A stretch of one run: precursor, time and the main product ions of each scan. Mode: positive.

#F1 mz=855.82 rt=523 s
#mz	Abund
158.97	51
208.07	29
226.95	100
252.87	28
362.93	28
403.85	34
414.26	28
447.90	39
576.37	28
642.64	29
726.69	28
833.22	30
853.57	32
855.70	38

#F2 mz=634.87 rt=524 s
#mz	Abund
134.71	15
158.92	23
158.96	100
226.95	89
227.96	27
277.18	18
294.92	15
311.32	17
375.15	15
489.27	15
527.33	22
586.74	17
598.93	18
604.40	18

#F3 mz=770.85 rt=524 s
#mz	Abund
90.97	11
105.23	12
158.96	34
226.95	100
227.28	12
358.17	13
362.93	38
430.91	11
431.92	18
481.27	11
520.44	11
542.79	12
706.40	11
714.56	11

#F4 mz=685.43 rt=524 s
#mz	Abund
158.96	24
226.95	39
293.14	17
417.23	17
514.95	16
571.47	16
667.47	16
682.11	19
682.77	17
683.54	19
685.44	100
685.58	23
685.64	19
685.74	17

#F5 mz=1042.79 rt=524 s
#mz	Abund
142.55	21
158.96	48
226.95	100
227.95	28
231.99	20
294.94	20
311.14	18
362.93	52
430.17	19
430.92	88
498.89	24
500.92	22
503.28	18
936.71	18

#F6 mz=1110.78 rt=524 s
#mz	Abund
98.09	20
158.97	22
226.95	100
226.98	30
294.97	19
363.93	19
372.59	20
430.91	41
448.03	22
498.91	20
566.91	21
634.88	20
812.74	19
975.50	20

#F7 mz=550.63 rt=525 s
#mz	Abund
107.97	42
158.96	31
230.93	52
263.16	31
281.10	32
298.34	57
298.91	32
299.34	32
432.86	31
517.81	44
530.43	31
547.84	36
550.62	100
550.71	33

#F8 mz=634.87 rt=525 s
#mz	Abund
49.83	10
60.65	11
92.55	10
144.93	10
150.31	12
158.96	38
224.98	11
226.95	100
227.95	9
258.05	9
262.90	9
335.85	9
407.20	11
631.46	10

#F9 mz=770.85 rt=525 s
#mz	Abund
91.00	8
125.73	9
158.96	34
159.97	8
200.11	8
226.95	100
294.94	18
319.24	8
362.93	26
430.92	10
583.97	8
726.59	8
752.26	8
756.46	8

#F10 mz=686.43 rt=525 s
#mz	Abund
226.95	72
249.19	40
366.90	35
402.84	34
404.86	39
431.21	34
597.38	36
655.41	38
663.41	38
671.92	39
683.56	45
683.62	59
684.65	47
686.44	100

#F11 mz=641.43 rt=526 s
#mz	Abund
95.08	36
118.83	35
121.06	33
160.97	32
162.95	37
194.29	31
305.18	32
371.16	100
372.17	36
639.34	33
639.41	44
641.44	62
641.52	31
641.58	42

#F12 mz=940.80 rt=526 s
#mz	Abund
153.06	39
158.97	61
191.93	37
213.59	42
226.95	100
242.92	35
305.13	41
367.88	35
397.22	39
430.91	48
469.33	35
498.89	41
505.84	35
651.31	40

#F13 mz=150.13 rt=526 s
#mz	Abund
80.48	45
100.28	27
106.06	26
118.22	32
120.09	35
133.07	28
134.07	41
134.11	39
134.17	11
135.11	100
136.10	33
150.13	36

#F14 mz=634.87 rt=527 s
#mz	Abund
68.24	10
104.53	10
145.30	12
158.97	45
203.35	10
226.46	10
226.95	100
227.96	18
230.93	10
277.27	13
294.94	10
532.82	10
615.06	12
633.06	12

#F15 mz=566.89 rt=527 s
#mz	Abund
91.58	11
157.49	11
158.96	100
158.98	13
188.87	14
214.07	12
226.95	64
227.97	12
298.93	13
372.18	11
418.46	15
563.39	14
563.89	17
564.38	12

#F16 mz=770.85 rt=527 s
#mz	Abund
46.24	13
108.07	13
158.96	32
226.95	100
231.06	16
239.09	18
348.20	14
498.89	21
500.93	14
682.67	14
684.58	17
747.51	18
770.69	14
771.20	20

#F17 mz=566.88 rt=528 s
#mz	Abund
71.87	26
158.96	100
166.09	30
188.06	32
226.95	87
226.98	32
282.30	29
297.90	28
383.91	30
461.79	36
503.44	25
542.05	28
563.35	31
565.33	25

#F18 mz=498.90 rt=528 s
#mz	Abund
85.76	26
148.94	26
158.96	100
160.97	24
189.08	25
226.95	40
226.99	25
257.11	27
265.21	24
380.90	35
414.39	29
463.26	20
496.32	45
496.34	21

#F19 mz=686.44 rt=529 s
#mz	Abund
129.90	25
144.01	21
158.96	27
164.95	21
465.23	21
545.37	22
558.51	24
682.81	21
683.47	35
683.59	22
686.13	24
686.45	100
686.59	30
686.77	22

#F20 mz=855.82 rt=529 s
#mz	Abund
135.00	35
158.96	39
160.97	37
226.95	100
243.94	42
302.22	33
304.52	34
395.20	37
430.91	35
447.91	37
660.96	41
853.61	59
853.71	46
855.71	35

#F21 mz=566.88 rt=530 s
#mz	Abund
55.54	23
90.98	19
97.34	21
112.62	22
139.47	29
158.96	63
207.09	16
217.08	19
225.14	25
226.95	100
227.95	26
298.92	21
532.35	21
563.89	26

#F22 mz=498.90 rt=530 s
#mz	Abund
90.98	42
121.15	25
158.96	100
162.95	47
226.95	70
227.00	33
244.59	32
317.25	25
365.18	25
371.18	39
389.24	28
496.34	55
496.82	32
497.32	32

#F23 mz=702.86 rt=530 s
#mz	Abund
107.05	7
111.36	7
123.43	8
138.00	8
158.96	49
162.94	7
221.93	7
226.95	100
294.94	10
474.89	7
591.36	11
670.96	8
700.47	7
702.80	8

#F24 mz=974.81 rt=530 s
#mz	Abund
73.12	11
171.23	13
186.27	10
205.36	10
226.86	10
226.95	100
352.88	12
362.93	15
430.92	25
431.92	12
634.88	10
763.50	12
806.45	12
946.72	11

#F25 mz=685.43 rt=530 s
#mz	Abund
158.97	44
162.02	31
226.95	33
280.94	33
307.61	32
311.18	34
371.16	42
399.29	33
434.92	31
488.83	36
652.40	31
683.62	72
685.29	37
685.43	100

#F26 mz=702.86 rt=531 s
#mz	Abund
65.82	6
78.29	6
89.63	7
90.98	7
154.67	6
158.96	51
159.93	7
209.06	8
226.95	100
479.27	6
591.39	11
663.40	6
678.76	7
699.95	7

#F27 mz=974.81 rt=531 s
#mz	Abund
75.22	18
86.89	20
95.39	19
158.97	29
181.08	20
226.79	18
226.95	100
362.92	39
430.92	60
498.89	25
568.31	20
634.98	18
702.83	18
803.68	20

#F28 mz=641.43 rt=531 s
#mz	Abund
118.78	18
132.99	19
226.95	26
237.07	18
312.30	18
329.19	25
334.86	21
371.15	37
539.24	20
606.92	18
639.39	22
641.43	100
641.57	24
641.64	39

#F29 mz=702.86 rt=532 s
#mz	Abund
60.40	10
84.46	9
158.96	69
159.97	11
166.32	11
205.23	9
226.95	100
230.93	16
362.92	14
479.05	10
507.30	10
591.37	13
665.46	10
683.47	10

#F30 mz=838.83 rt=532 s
#mz	Abund
158.96	41
170.87	12
226.95	100
294.93	22
295.95	13
305.17	12
338.50	14
362.92	60
411.23	14
430.91	24
456.86	12
495.40	13
801.70	12
838.78	12

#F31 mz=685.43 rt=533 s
#mz	Abund
226.95	24
252.88	20
253.09	20
339.52	26
343.19	20
348.90	21
391.20	26
483.16	23
549.44	26
683.51	26
683.59	27
683.67	29
685.44	100
685.50	27

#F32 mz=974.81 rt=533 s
#mz	Abund
94.44	21
158.96	45
158.97	34
158.98	34
226.95	73
273.18	21
362.92	100
381.30	17
389.20	18
430.91	50
430.99	22
498.90	29
566.89	21
588.76	23

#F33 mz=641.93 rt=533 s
#mz	Abund
150.80	25
158.97	49
186.15	27
226.95	44
277.17	25
283.26	43
283.30	27
306.26	23
353.22	29
371.17	78
534.85	24
606.91	26
641.60	29
641.93	100

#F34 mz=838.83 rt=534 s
#mz	Abund
63.68	4
64.70	4
90.99	5
158.96	34
184.40	4
226.95	100
227.96	9
245.06	4
298.91	6
329.26	5
362.92	12
364.93	6
430.92	9
461.31	5

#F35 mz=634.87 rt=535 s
#mz	Abund
138.06	16
158.96	90
193.64	16
226.95	100
230.93	18
294.93	22
423.32	16
459.40	16
511.41	15
601.87	17
631.45	16
633.15	43
635.15	19
635.23	15

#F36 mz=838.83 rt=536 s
#mz	Abund
83.82	9
84.20	10
96.81	11
158.96	45
226.95	100
294.94	20
362.92	52
363.93	15
428.26	9
430.91	18
439.23	11
498.91	9
733.31	9
755.49	11

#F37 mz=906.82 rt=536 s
#mz	Abund
105.32	10
120.09	9
125.28	9
158.96	28
226.95	100
227.95	10
278.10	9
306.96	9
362.92	31
430.92	35
524.79	9
583.88	9
742.15	10
874.10	13

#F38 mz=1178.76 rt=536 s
#mz	Abund
226.95	100
294.94	18
362.92	18
362.94	41
401.19	15
430.92	34
498.91	20
507.16	15
566.89	21
634.87	20
634.91	15
770.86	21
1014.78	15
1019.68	18

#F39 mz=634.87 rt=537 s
#mz	Abund
59.32	12
132.07	14
158.97	66
159.98	13
164.09	15
226.95	100
230.93	13
388.88	13
434.23	14
545.48	14
562.32	13
568.87	15
633.12	43
635.15	21

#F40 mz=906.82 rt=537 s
#mz	Abund
158.97	21
160.97	10
226.95	100
261.28	10
294.42	12
294.94	17
362.92	32
404.93	10
423.53	10
430.91	48
498.91	11
772.84	10
792.70	10
881.63	10

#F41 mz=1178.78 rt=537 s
#mz	Abund
158.96	39
226.95	100
296.99	26
362.92	40
366.89	28
430.91	63
430.95	52
498.90	26
566.90	55
583.89	28
675.88	27
770.85	38
952.79	27
965.60	27

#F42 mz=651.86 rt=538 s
#mz	Abund
142.43	33
158.96	51
193.01	35
226.95	100
243.94	39
253.99	38
301.55	34
312.87	62
332.96	33
367.83	33
503.42	40
513.77	34
649.43	39
652.19	35

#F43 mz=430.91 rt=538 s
#mz	Abund
46.45	28
90.98	25
137.06	21
158.96	100
160.04	16
184.88	24
184.90	16
226.95	20
227.95	16
240.93	24
249.12	19
311.29	21
429.23	20
431.26	19

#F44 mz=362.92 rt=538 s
#mz	Abund
58.94	40
123.04	34
158.96	48
158.99	57
205.03	44
219.87	28
226.95	100
226.98	28
228.21	10
245.18	10
268.22	19
360.36	15
363.15	35

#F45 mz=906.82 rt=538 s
#mz	Abund
51.76	7
158.96	22
191.49	7
226.95	100
227.96	12
244.94	7
263.12	7
294.95	10
362.92	13
362.93	12
364.83	7
399.23	7
430.92	18
513.33	7

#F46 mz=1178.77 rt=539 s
#mz	Abund
226.95	100
242.92	23
343.77	23
362.92	61
363.93	23
426.94	22
430.92	50
430.96	21
498.89	20
517.36	23
566.89	36
789.53	23
855.27	23
1042.82	21

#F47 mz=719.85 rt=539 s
#mz	Abund
83.78	32
158.96	44
226.95	100
226.97	36
243.94	52
312.88	39
312.96	34
336.19	32
362.94	32
440.29	31
553.43	34
602.53	31
716.22	35
716.80	32

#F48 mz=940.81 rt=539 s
#mz	Abund
158.96	81
159.97	24
218.92	31
226.95	100
242.93	28
243.94	27
336.44	33
362.93	71
371.18	28
420.82	33
430.91	55
465.22	25
498.89	25
738.80	26

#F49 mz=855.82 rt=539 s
#mz	Abund
107.97	24
158.96	43
226.95	100
242.93	39
243.97	23
307.19	25
366.19	23
378.92	22
389.84	22
418.79	26
466.87	24
642.58	24
837.54	24
853.77	29

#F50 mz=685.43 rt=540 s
#mz	Abund
226.95	19
298.92	12
392.84	14
399.72	13
615.42	13
632.76	14
650.40	12
662.07	15
662.39	15
671.42	16
685.44	100
685.55	19
685.59	16
685.65	14

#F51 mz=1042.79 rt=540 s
#mz	Abund
100.43	12
123.04	12
135.32	11
158.97	27
226.86	13
226.95	100
232.30	11
294.93	19
362.93	32
430.91	38
498.14	14
498.90	20
507.14	11
780.86	13

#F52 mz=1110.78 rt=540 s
#mz	Abund
158.96	27
226.95	100
257.72	15
294.94	25
362.92	27
385.23	16
430.91	51
430.97	15
431.92	41
443.29	17
498.91	34
566.89	20
634.85	18
1000.87	16

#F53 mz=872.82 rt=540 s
#mz	Abund
76.27	28
148.98	32
152.45	34
158.96	55
158.97	61
189.37	30
226.95	100
250.88	44
301.21	29
305.99	30
328.22	29
362.93	56
430.91	55
515.09	30

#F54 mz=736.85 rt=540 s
#mz	Abund
134.26	55
135.00	44
158.96	78
204.60	36
210.01	41
226.95	100
255.58	38
301.17	39
330.23	35
362.93	62
363.00	36
463.19	43
499.36	36
692.11	42

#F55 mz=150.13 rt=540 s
#mz	Abund
58.76	29
86.88	17
105.05	30
106.06	22
119.06	34
120.09	30
121.07	28
121.09	14
123.96	28
128.85	21
133.07	21
134.10	54
135.11	100
150.13	37

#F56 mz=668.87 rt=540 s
#mz	Abund
121.01	29
158.96	70
226.95	100
227.95	27
284.27	27
311.30	34
329.24	48
329.27	41
333.16	29
362.94	45
428.69	38
430.91	28
483.30	28
646.91	28

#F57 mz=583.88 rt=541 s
#mz	Abund
158.96	60
174.93	49
184.89	43
185.07	51
189.08	51
226.96	100
243.94	48
329.26	43
434.26	48
466.86	47
483.44	53
506.84	46
561.71	61
583.88	67

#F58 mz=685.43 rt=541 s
#mz	Abund
162.94	18
226.95	33
371.25	18
373.31	15
427.34	16
536.95	15
541.47	16
620.51	15
683.11	17
683.59	16
683.63	22
685.44	100
685.53	26
685.64	18

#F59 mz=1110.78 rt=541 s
#mz	Abund
56.48	19
130.12	20
150.20	19
158.96	40
218.92	20
226.95	100
227.98	20
362.93	65
430.91	85
431.91	24
498.91	41
566.65	23
566.89	34
634.97	21

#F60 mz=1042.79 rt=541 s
#mz	Abund
73.92	11
137.07	11
158.97	33
226.95	100
305.76	11
328.65	9
346.69	9
362.93	46
430.91	13
431.94	10
485.83	9
566.89	11
700.54	10
915.80	10

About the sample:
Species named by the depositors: Actinomyces
MS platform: maXis
Data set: ICBG Stuffs Upload
Keywords: proteomics
Accession: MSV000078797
